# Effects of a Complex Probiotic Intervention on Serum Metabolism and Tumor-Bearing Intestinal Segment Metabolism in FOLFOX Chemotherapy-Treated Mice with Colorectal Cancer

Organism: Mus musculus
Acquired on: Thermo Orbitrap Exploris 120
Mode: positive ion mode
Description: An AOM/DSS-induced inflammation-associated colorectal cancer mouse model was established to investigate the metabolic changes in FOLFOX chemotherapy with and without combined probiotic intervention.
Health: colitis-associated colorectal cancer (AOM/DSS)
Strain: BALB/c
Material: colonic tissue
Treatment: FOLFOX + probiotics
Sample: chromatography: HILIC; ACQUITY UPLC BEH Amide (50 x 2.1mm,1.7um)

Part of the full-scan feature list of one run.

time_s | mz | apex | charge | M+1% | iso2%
118 | 582.450 | 3.2e5 | - | - | -
118 | 808.583 | 2.7e5 | - | - | -
119 | 452.277 | 3.2e6 | 1 | 27 | -
119 | 584.371 | 2.7e6 | 1 | 29 | 18
119 | 488.311 | 2.0e6 | 1 | 28 | -
119 | 380.131 | 1.4e6 | - | - | -
119 | 504.285 | 1.1e6 | - | - | -
119 | 314.145 | 8.7e5 | - | - | -
119 | 124.039 | 7.9e5 | - | - | -
119 | 171.055 | 7.6e5 | - | - | -
119 | 502.326 | 7.4e5 | - | - | -
119 | 137.040 | 5.5e5 | - | - | -
119 | 248.168 | 5.1e5 | - | - | -
119 | 506.302 | 4.5e5 | - | - | -
119 | 402.205 | 3.9e5 | - | - | -
119 | 649.221 | 3.8e5 | - | - | -
119 | 577.125 | 3.8e5 | - | - | -
119 | 315.109 | 3.5e5 | - | - | -
119 | 514.231 | 2.7e5 | - | - | -
119 | 362.207 | 2.4e5 | - | - | -
119 | 371.182 | 2.4e5 | - | - | -
119 | 526.431 | 2.2e5 | - | - | -
120 | 402.321 | 1.4e6 | - | - | -
120 | 128.143 | 1.1e6 | - | - | -
120 | 358.258 | 1.0e6 | - | - | -
120 | 404.142 | 8.2e5 | - | - | -
120 | 452.312 | 6.2e5 | - | - | -
120 | 327.141 | 5.3e5 | - | - | -
120 | 486.295 | 3.6e5 | - | - | -
120 | 357.188 | 3.1e5 | - | - | -
120 | 174.102 | 2.9e5 | - | - | -
120 | 100.039 | 2.8e5 | - | - | -
120 | 390.161 | 2.2e5 | - | - | -
120 | 708.394 | 1.1e6 | 1 | 32 | -
120 | 357.117 | 5.1e5 | - | - | -
120 | 382.147 | 3.8e5 | - | - | -
120 | 341.143 | 3.6e5 | - | - | -
120 | 479.229 | 2.7e5 | - | - | -
120 | 476.311 | 2.5e5 | - | - | -
120 | 400.306 | 2.3e5 | - | - | -
121 | 462.296 | 2.7e6 | - | - | -
121 | 83.060 | 2.5e6 | - | - | -
121 | 127.098 | 1.6e6 | - | - | -
121 | 478.269 | 1.3e6 | 1 | 22 | -
121 | 118.032 | 7.5e5 | - | - | -
121 | 289.150 | 5.9e5 | - | - | -
121 | 294.090 | 5.4e5 | - | - | -
121 | 280.069 | 4.1e5 | - | - | -
121 | 130.159 | 3.4e5 | - | - | -
121 | 410.290 | 3.1e5 | - | - | -
121 | 111.092 | 2.9e5 | - | - | -
121 | 484.277 | 2.6e5 | - | - | -
122 | 198.062 | 8.4e5 | - | - | -
122 | 426.298 | 4.8e5 | - | - | -
122 | 162.066 | 3.3e5 | - | - | -
122 | 374.229 | 2.7e5 | - | - | -
122 | 104.992 | 2.5e5 | - | - | -
122 | 392.021 | 5.8e5 | - | - | -
122 | 199.001 | 4.0e5 | - | - | -
122 | 376.047 | 3.8e5 | - | - | -
122 | 172.083 | 2.9e5 | - | - | -
123 | 140.002 | 2.0e6 | - | - | -
123 | 286.201 | 1.7e6 | 1 | 16 | -
123 | 332.218 | 1.0e6 | - | - | -
123 | 258.108 | 1.0e6 | - | - | -
123 | 177.066 | 8.3e5 | - | - | -
123 | 302.207 | 4.4e5 | - | - | -
123 | 316.042 | 2.7e5 | - | - | -
123 | 526.189 | 2.7e5 | - | - | -
124 | 108.055 | 3.2e6 | 1 | 7 | -
124 | 374.290 | 5.9e5 | - | - | -
124 | 264.095 | 2.3e5 | - | - | -
124 | 540.366 | 2.0e6 | 1 | 28 | -
124 | 166.086 | 1.1e6 | - | - | -
124 | 609.363 | 6.3e5 | - | - | -
124 | 382.259 | 4.4e5 | - | - | -
124 | 113.071 | 4.2e5 | - | - | -
124 | 184.144 | 3.2e5 | - | - | -
124 | 125.082 | 2.9e5 | - | - | -
124 | 187.047 | 2.7e5 | - | - | -
124 | 125.071 | 2.5e5 | - | - | -
124 | 224.113 | 2.2e5 | - | - | -
124 | 541.339 | 2.2e5 | - | - | -
125 | 112.050 | 3.0e6 | - | - | -
125 | 274.274 | 2.3e6 | 1 | 18 | -
125 | 273.048 | 2.3e6 | 1 | 12 | 10
125 | 288.192 | 2.3e6 | 1 | 14 | -
125 | 257.074 | 1.5e6 | - | - | -
125 | 406.172 | 1.3e6 | - | - | -
125 | 70.029 | 7.9e5 | - | - | -
125 | 480.332 | 4.9e5 | - | - | -
125 | 88.087 | 4.6e5 | - | - | -
125 | 808.585 | 4.5e5 | 1 | 51 | -
125 | 310.174 | 4.4e5 | - | - | -
125 | 87.055 | 4.1e5 | - | - | -
125 | 122.068 | 3.6e5 | - | - | -
125 | 163.072 | 3.6e5 | - | - | -
125 | 304.300 | 3.6e5 | - | - | -
125 | 383.327 | 3.5e5 | - | - | -
125 | 123.055 | 3.4e5 | - | - | -
125 | 326.148 | 3.3e5 | - | - | -
125 | 169.061 | 3.3e5 | - | - | -
125 | 806.569 | 3.2e5 | - | - | -
125 | 235.066 | 2.5e5 | - | - | -
125 | 167.081 | 2.4e5 | - | - | -
125 | 103.050 | 2.3e5 | - | - | -
126 | 349.096 | 3.2e6 | 1 | 14 | -
126 | 152.057 | 1.8e6 | - | - | -
126 | 393.225 | 1.3e6 | 1 | 20 | -
126 | 426.321 | 1.1e6 | 1 | 22 | -
126 | 160.133 | 1.1e6 | - | - | -
126 | 449.128 | 9.3e5 | 1 | 28 | -
126 | 316.309 | 9.0e5 | - | - | -
126 | 335.222 | 7.2e5 | 1 | 24 | -
126 | 426.285 | 6.3e5 | - | - | -
126 | 409.199 | 6.3e5 | - | - | -
126 | 317.211 | 4.3e5 | - | - | -
126 | 372.275 | 3.8e5 | 1 | 39 | -
126 | 174.038 | 3.3e5 | - | - | -
126 | 146.092 | 3.2e5 | - | - | -
126 | 276.134 | 2.8e5 | - | - | -
126 | 457.204 | 2.8e5 | - | - | -
126 | 190.012 | 2.3e5 | - | - | -
126 | 267.134 | 2.6e6 | 1 | 15 | -
126 | 512.335 | 2.5e6 | 1 | 27 | -
126 | 293.059 | 2.5e6 | 1 | 12 | -
126 | 331.015 | 5.9e5 | - | - | -
126 | 370.259 | 5.3e5 | - | - | -
126 | 315.041 | 4.5e5 | - | - | -
126 | 306.145 | 3.1e5 | - | - | -
126 | 126.102 | 2.9e5 | - | - | -
126 | 298.114 | 2.7e5 | - | - | -
126 | 284.185 | 2.6e5 | - | - | -
126 | 162.055 | 2.6e5 | - | - | -
127 | 129.066 | 6.5e5 | - | - | -
127 | 342.238 | 3.9e5 | - | - | -
127 | 74.060 | 2.6e5 | - | - | -
127 | 164.082 | 2.3e5 | - | - | -
127 | 135.092 | 2.2e5 | - | - | -
128 | 127.098 | 2.6e6 | - | - | -
128 | 107.049 | 9.3e5 | - | - | -
128 | 216.113 | 8.7e5 | 1 | 11 | -
128 | 97.040 | 7.1e5 | - | - | -
128 | 268.104 | 4.4e5 | - | - | -
128 | 334.274 | 4.3e5 | - | - | -
128 | 199.086 | 4.1e5 | - | - | -
128 | 123.941 | 4.0e5 | - | - | -
128 | 113.046 | 4.0e5 | - | - | -
128 | 88.050 | 3.8e5 | - | - | -
128 | 306.091 | 3.7e5 | - | - | -
128 | 81.045 | 3.6e5 | - | - | -
128 | 139.915 | 3.4e5 | - | - | -
128 | 89.071 | 2.3e5 | - | - | -
128 | 163.050 | 1.1e6 | 1 | 8 | -
128 | 165.066 | 9.4e5 | - | - | -
128 | 107.967 | 5.4e5 | - | - | -
128 | 148.039 | 4.9e5 | - | - | -
128 | 149.071 | 3.1e5 | - | - | -
128 | 131.081 | 2.5e5 | - | - | -
129 | 291.097 | 1.9e6 | 1 | 14 | -
129 | 302.196 | 5.0e5 | - | - | -
129 | 346.259 | 3.7e5 | - | - | -
129 | 295.115 | 3.7e5 | - | - | -
129 | 88.076 | 3.1e5 | - | - | -
129 | 118.122 | 3.0e5 | - | - | -
130 | 171.149 | 8.8e5 | - | - | -
130 | 152.070 | 7.9e5 | - | - | -
130 | 456.332 | 7.4e5 | - | - | -
130 | 345.144 | 6.0e5 | 1 | 27 | -
130 | 302.171 | 2.6e5 | - | - | -
130 | 233.149 | 1.8e6 | 1 | 13 | -
130 | 102.066 | 1.5e6 | - | - | -
130 | 316.212 | 1.3e6 | - | - | -
130 | 330.227 | 1.1e6 | 1 | 20 | -
130 | 272.186 | 1.0e6 | - | - | -
130 | 237.123 | 6.0e5 | - | - | -
130 | 329.182 | 4.0e5 | - | - | -
130 | 460.363 | 3.5e5 | - | - | -
130 | 263.096 | 2.6e5 | - | - | -
131 | 253.118 | 2.4e6 | 1 | 11 | -
131 | 357.152 | 1.3e6 | 1 | 13 | -
131 | 326.083 | 8.4e5 | - | - | -
131 | 351.052 | 8.0e5 | - | - | -
131 | 534.155 | 8.0e5 | 1 | 31 | -
131 | 543.350 | 6.3e5 | - | - | -
131 | 342.061 | 4.7e5 | - | - | -
131 | 610.113 | 4.7e5 | - | - | -
131 | 550.128 | 3.7e5 | - | - | -
131 | 302.145 | 3.1e5 | - | - | -
131 | 458.349 | 2.6e5 | - | - | -
131 | 432.332 | 2.3e5 | - | - | -
131 | 716.435 | 2.3e5 | 2 | 55 | -
131 | 760.462 | 2.2e5 | 2 | 73 | -
132 | 525.134 | 2.8e6 | 1 | 24 | 13
132 | 150.077 | 2.6e6 | - | - | -
132 | 367.026 | 1.1e6 | - | - | -
132 | 531.186 | 6.0e5 | - | - | -
132 | 594.138 | 5.3e5 | - | - | -
132 | 101.107 | 3.9e5 | - | - | -
132 | 113.048 | 3.8e5 | - | - | -
132 | 356.243 | 3.5e5 | - | - | -
132 | 383.000 | 3.2e5 | - | - | -
132 | 318.202 | 2.9e5 | - | - | -
132 | 120.080 | 2.8e5 | - | - | -
132 | 738.447 | 2.5e5 | 2 | 78 | -
132 | 572.144 | 2.5e5 | - | - | -
132 | 588.119 | 2.3e5 | - | - | -
132 | 361.118 | 2.3e5 | - | - | -
132 | 402.285 | 2.0e6 | 1 | 22 | -
132 | 400.269 | 7.0e5 | - | - | -
132 | 141.138 | 6.0e5 | - | - | -
132 | 277.154 | 5.1e5 | - | - | -
132 | 591.153 | 3.8e5 | - | - | -
132 | 144.065 | 3.2e5 | - | - | -
132 | 348.066 | 2.8e5 | - | - | -
133 | 83.060 | 2.5e6 | - | - | -
133 | 144.138 | 1.0e6 | 1 | 9 | -
133 | 180.102 | 5.1e5 | - | - | -
133 | 136.075 | 3.9e5 | - | - | -
133 | 290.059 | 2.4e5 | - | - | -
134 | 263.139 | 3.3e6 | 1 | 16 | -
134 | 88.087 | 2.1e6 | - | - | -
134 | 498.356 | 5.9e5 | - | - | -
134 | 556.397 | 4.4e5 | - | - | -
134 | 173.140 | 3.8e5 | - | - | -
134 | 155.118 | 2.9e5 | - | - | -
134 | 117.066 | 2.4e5 | - | - | -
134 | 102.066 | 2.6e6 | 1 | 4 | -
134 | 346.259 | 1.7e6 | - | - | -
134 | 298.097 | 9.5e5 | - | - | -
134 | 344.243 | 9.1e5 | 1 | 19 | -
134 | 176.139 | 7.5e5 | - | - | -
134 | 248.103 | 7.3e5 | - | - | -
134 | 122.081 | 6.8e5 | - | - | -
134 | 328.212 | 4.2e5 | - | - | -
134 | 113.045 | 3.1e5 | - | - | -
134 | 222.087 | 2.8e5 | - | - | -
134 | 178.071 | 2.7e5 | - | - | -
134 | 205.983 | 2.3e5 | - | - | -
135 | 102.091 | 2.4e6 | - | - | -
135 | 84.081 | 1.8e6 | 1 | 5 | -
135 | 141.113 | 7.7e5 | - | - | -
135 | 428.301 | 4.0e5 | - | - | -
135 | 221.096 | 3.4e5 | - | - | -
135 | 128.107 | 2.7e5 | - | - | -
136 | 129.102 | 1.3e6 | - | - | -
136 | 87.092 | 3.3e5 | - | - | -
136 | 137.059 | 2.4e5 | - | - | -
136 | 99.055 | 8.5e5 | - | - | -
136 | 140.118 | 8.0e5 | - | - | -
136 | 388.269 | 4.6e5 | - | - | -
136 | 396.176 | 2.3e5 | - | - | -
137 | 258.170 | 1.0e6 | 1 | 12 | -
137 | 126.066 | 7.3e5 | - | - | -
137 | 402.285 | 5.3e5 | 1 | 27 | -
137 | 100.076 | 3.9e5 | - | - | -
137 | 767.458 | 2.5e5 | 1 | 49 | -
137 | 103.061 | 2.4e5 | - | - | -
138 | 260.053 | 2.7e6 | 1 | 9 | 7
138 | 258.108 | 2.7e6 | 1 | 10 | -
138 | 251.106 | 1.8e6 | 1 | 10 | 4
138 | 445.183 | 1.7e6 | - | - | -
138 | 204.087 | 1.7e6 | 1 | 9 | 5
138 | 318.227 | 1.3e6 | - | - | -
138 | 420.188 | 1.3e6 | - | - | -
138 | 70.065 | 1.2e6 | - | - | -
138 | 222.097 | 1.1e6 | - | - | -
138 | 112.087 | 8.5e5 | - | - | -
138 | 85.076 | 7.4e5 | - | - | -
138 | 74.071 | 6.5e5 | - | - | -
138 | 328.223 | 4.5e5 | - | - | -
138 | 362.185 | 4.4e5 | - | - | -
138 | 159.068 | 3.6e5 | - | - | -
138 | 170.129 | 3.6e5 | - | - | -
138 | 449.206 | 2.2e5 | - | - | -
138 | 115.086 | 2.2e5 | - | - | -
138 | 280.154 | 8.1e5 | - | - | -
138 | 176.082 | 7.2e5 | - | - | -
138 | 139.098 | 5.6e5 | - | - | -
138 | 574.313 | 3.8e5 | - | - | -
138 | 280.102 | 3.1e5 | - | - | -
138 | 339.374 | 2.6e5 | - | - | -
138 | 302.084 | 2.2e5 | - | - | -
139 | 332.243 | 2.5e6 | 1 | 17 | -
139 | 159.055 | 8.6e5 | 1 | 14 | -
139 | 334.179 | 4.8e5 | - | - | -
139 | 307.061 | 4.4e5 | - | - | -
139 | 211.039 | 4.1e5 | - | - | -
139 | 365.134 | 3.4e5 | - | - | -
139 | 329.057 | 2.8e5 | - | - | -
139 | 345.030 | 2.4e5 | - | - | -
140 | 233.150 | 2.2e6 | 1 | 12 | -
140 | 229.154 | 1.7e6 | 1 | 13 | -
140 | 546.282 | 1.6e6 | 1 | 20 | -
140 | 570.283 | 1.3e6 | 1 | 31 | -
140 | 253.118 | 1.3e6 | - | - | -
140 | 304.087 | 4.8e5 | - | - | -
140 | 320.065 | 4.7e5 | - | - | -
140 | 323.040 | 3.1e5 | - | - | -
140 | 176.029 | 3.0e5 | - | - | -
140 | 139.988 | 2.6e5 | - | - | -
140 | 284.126 | 2.4e6 | 1 | 13 | -
140 | 187.096 | 2.1e6 | 1 | 9 | -
140 | 85.028 | 1.6e6 | - | - | -
140 | 85.030 | 1.1e6 | - | - | -
140 | 209.078 | 4.2e5 | - | - | -
140 | 328.161 | 3.2e5 | - | - | -
140 | 100.114 | 3.0e5 | - | - | -
140 | 227.070 | 2.8e5 | - | - | -
140 | 85.065 | 2.4e5 | - | - | -
140 | 85.066 | 2.3e5 | - | - | -
141 | 638.330 | 2.3e6 | 1 | 29 | -
141 | 621.303 | 2.1e6 | 1 | 34 | -
141 | 217.166 | 1.8e6 | 1 | 12 | -
141 | 643.285 | 1.3e6 | - | - | -
141 | 361.273 | 1.0e6 | 1 | 29 | -
141 | 364.129 | 7.9e5 | - | - | -
141 | 580.361 | 7.4e5 | - | - | -
141 | 659.260 | 6.3e5 | - | - | -
141 | 603.293 | 6.0e5 | - | - | -
141 | 401.287 | 3.6e5 | - | - | -
141 | 203.085 | 3.2e5 | - | - | -
141 | 308.196 | 3.0e5 | - | - | -
141 | 645.300 | 2.5e5 | - | - | -
141 | 277.064 | 2.3e5 | - | - | -
141 | 259.069 | 2.2e5 | - | - | -
142 | 238.093 | 1.9e6 | - | - | -
142 | 326.146 | 1.6e6 | 1 | 16 | -
142 | 224.112 | 1.0e6 | - | - | -
142 | 260.075 | 9.7e5 | - | - | -
142 | 522.282 | 8.2e5 | - | - | -
142 | 276.049 | 5.7e5 | - | - | -
142 | 330.227 | 5.4e5 | - | - | -
142 | 350.150 | 4.8e5 | - | - | -
142 | 184.073 | 4.6e5 | - | - | -
142 | 374.253 | 4.3e5 | - | - | -
142 | 206.102 | 3.7e5 | - | - | -
143 | 295.074 | 6.1e5 | - | - | -
143 | 552.329 | 5.5e5 | - | - | -
143 | 160.097 | 4.9e5 | - | - | -
143 | 554.345 | 3.7e5 | - | - | -
143 | 345.134 | 3.5e5 | - | - | -
143 | 263.175 | 2.7e5 | - | - | -
143 | 175.086 | 2.1e6 | 1 | 13 | -
143 | 172.063 | 1.7e6 | - | - | -
143 | 155.060 | 6.4e5 | - | - | -
143 | 174.068 | 5.0e5 | - | - | -
143 | 151.086 | 4.7e5 | - | - | -
143 | 597.303 | 4.1e5 | - | - | -
143 | 514.337 | 3.7e5 | - | - | -
143 | 156.068 | 3.7e5 | - | - | -
144 | 161.071 | 2.4e6 | 1 | 9 | -
144 | 564.269 | 2.3e6 | 1 | 25 | -
144 | 192.113 | 1.7e6 | 1 | 10 | -
144 | 191.095 | 1.6e6 | - | - | -
144 | 586.252 | 7.3e5 | 1 | 24 | -
144 | 112.087 | 5.9e5 | - | - | -
144 | 267.095 | 3.4e5 | - | - | -
144 | 283.069 | 3.1e5 | - | - | -
144 | 351.185 | 3.0e5 | - | - | -
144 | 172.087 | 2.9e5 | - | - | -
144 | 602.225 | 2.5e5 | - | - | -
145 | 347.150 | 2.2e6 | 1 | 19 | -
145 | 524.298 | 2.0e6 | 1 | 27 | -
145 | 274.165 | 1.0e6 | - | - | -
145 | 74.071 | 7.7e5 | - | - | -
145 | 70.065 | 7.0e5 | - | - | -
145 | 337.147 | 6.0e5 | - | - | -
145 | 508.303 | 4.4e5 | - | - | -
145 | 316.212 | 3.7e5 | - | - | -
145 | 589.310 | 3.2e5 | - | - | -
145 | 217.108 | 2.2e5 | - | - | -
145 | 302.218 | 6.7e5 | - | - | -
145 | 168.025 | 6.3e5 | - | - | -
145 | 512.299 | 4.5e5 | - | - | -
145 | 104.992 | 3.9e5 | - | - | -
145 | 224.089 | 2.9e5 | - | - | -
145 | 520.244 | 2.2e5 | - | - | -
146 | 188.176 | 1.9e6 | - | - | -
146 | 256.140 | 1.1e6 | 1 | 9 | -
146 | 223.094 | 1.0e6 | - | - | -
146 | 128.082 | 8.3e5 | - | - | -
146 | 97.076 | 6.9e5 | - | - | -
146 | 797.468 | 6.0e5 | 1 | 56 | -
146 | 144.113 | 6.0e5 | - | - | -
146 | 819.450 | 4.2e5 | - | - | -
146 | 180.978 | 2.3e5 | - | - | -
146 | 161.103 | 2.3e5 | - | - | -
146 | 116.107 | 2.2e5 | - | - | -
147 | 114.066 | 1.7e6 | - | - | -
147 | 498.283 | 1.6e6 | 1 | 29 | -
147 | 563.336 | 1.3e6 | - | - | -
147 | 300.180 | 8.4e5 | - | - | -
147 | 152.070 | 5.3e5 | - | - | -
147 | 118.122 | 4.6e5 | - | - | -
147 | 341.305 | 2.6e5 | - | - | -
147 | 225.084 | 2.5e5 | - | - | -
147 | 113.107 | 2.3e5 | - | - | -
147 | 127.091 | 2.2e5 | - | - | -
147 | 227.086 | 3.0e6 | - | - | -
